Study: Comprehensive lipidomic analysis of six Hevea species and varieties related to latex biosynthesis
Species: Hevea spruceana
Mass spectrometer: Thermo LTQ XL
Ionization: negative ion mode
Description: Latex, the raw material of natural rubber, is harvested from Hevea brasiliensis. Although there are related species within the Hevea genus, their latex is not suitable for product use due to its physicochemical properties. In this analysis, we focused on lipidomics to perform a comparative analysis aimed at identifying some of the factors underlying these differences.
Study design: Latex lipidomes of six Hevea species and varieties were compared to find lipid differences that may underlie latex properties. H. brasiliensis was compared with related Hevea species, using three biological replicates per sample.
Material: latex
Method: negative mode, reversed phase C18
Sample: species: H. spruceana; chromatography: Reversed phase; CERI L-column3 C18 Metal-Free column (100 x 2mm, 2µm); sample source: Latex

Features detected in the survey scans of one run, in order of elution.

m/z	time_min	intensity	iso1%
742.7	23.23	1.8e4	-
759.6	23.23	1.8e4	-
732.6	23.23	1.4e4	-
712.6	23.23	1.2e4	-
485.3	23.23	5.1e3	-
1078.3	23.23	2.3e3	-
696.6	23.29	1.4e4	-
771.6	23.29	6.8e3	-
1250.9	23.29	6.5e3	-
744.6	23.29	5.1e3	-
638.2	23.29	2.9e3	-
715.2	23.29	2.6e3	-
857.7	23.36	6.1e3	-
849.6	23.55	2.3e4	44
485.3	23.55	5.8e3	44
859.7	23.62	5.6e4	-
861.7	23.62	9.6e3	-
1048.8	23.62	5.7e3	-
1029.8	23.69	1.3e4	68
1004.8	23.69	7.5e3	-
885.7	23.76	8.7e4	59
875.7	23.76	2.4e4	70
756.7	23.76	1.5e4	-
902.7	23.76	8.4e3	-
1055.8	23.83	2.7e4	70
928.7	23.97	5.5e4	63
945.7	23.97	2.3e4	60
918.7	23.97	1.3e4	-
1251.9	24.10	1.3e4	92
1268.9	24.10	3.2e3	-
1122.3	24.10	2.5e3	-
1041.8	24.17	6.5e3	-
543.1	24.24	5.4e3	-
881.2	24.31	9.1e3	-
873.7	24.31	4.4e3	-
1031.8	24.38	1.7e4	48
425.1	24.38	3.9e3	-
1057.8	24.51	3.0e4	67
233.2	24.51	7.4e3	-
486.3	24.51	2.7e3	-
888.7	24.58	1.2e5	31
877.7	24.58	6.2e4	63
904.7	24.58	2.0e4	51
517.1	24.58	3.9e3	-
1243.9	24.65	4.2e3	-
1253.9	24.72	1.4e4	85
593.2	24.96	1.3e4	-
517.1	24.96	3.0e3	-
1052.8	25.01	1.5e4	63
1069.8	25.01	4.6e3	88
249.1	25.08	1.5e4	-
1033.8	25.08	1.4e4	50
685.2	25.08	5.3e3	-
1059.8	25.21	2.7e4	68
883.2	25.24	2.4e3	-
219.9	25.29	1.9e3	-
1255.9	25.35	1.2e4	80
1129.3	25.35	7.3e3	-
1089.8	25.35	5.3e3	-
638.2	25.35	2.6e3	-
915.7	25.41	1.8e4	66
791.2	25.41	4.8e3	-
1245.9	25.41	4.7e3	-
1273.9	25.41	3.1e3	-
1122.3	25.41	2.9e3	-
503.1	25.41	2.6e3	-
1229.9	25.55	3.8e3	102
1035.8	25.65	5.2e3	-
1146.0	25.72	2.5e3	-
1061.8	25.77	1.2e4	74
501.1	25.77	1.1e4	-
1080.9	25.77	5.2e3	104
807.2	25.77	3.2e3	-
729.2	25.84	2.7e3	-
714.2	25.91	1.4e4	-
1257.9	25.91	6.2e3	95
789.2	25.97	2.7e4	-
748.6	26.09	4.3e4	63
1092.8	26.09	3.5e3	-
485.3	26.37	8.0e3	-
543.1	26.37	4.3e3	-
295.0	26.42	2.1e3	-
249.1	26.54	1.6e4	-
1129.3	26.54	7.9e3	-
880.4	26.61	2.1e3	-
637.1	26.75	6.9e3	-
1145.9	26.80	2.7e3	-
250.1	26.83	2.6e3	-
1316.0	26.90	7.9e3	89
791.2	26.90	4.9e3	-
638.2	26.97	3.5e3	-
715.2	27.16	4.9e3	-
1318.0	27.28	1.4e4	89
1292.0	27.28	5.7e3	-
250.1	27.28	2.3e3	-
926.2	27.41	3.6e3	-
227.0	27.48	1.9e3	-
1294.0	27.55	6.1e3	68
1320.0	27.62	1.5e4	95
686.2	27.62	2.5e3	-
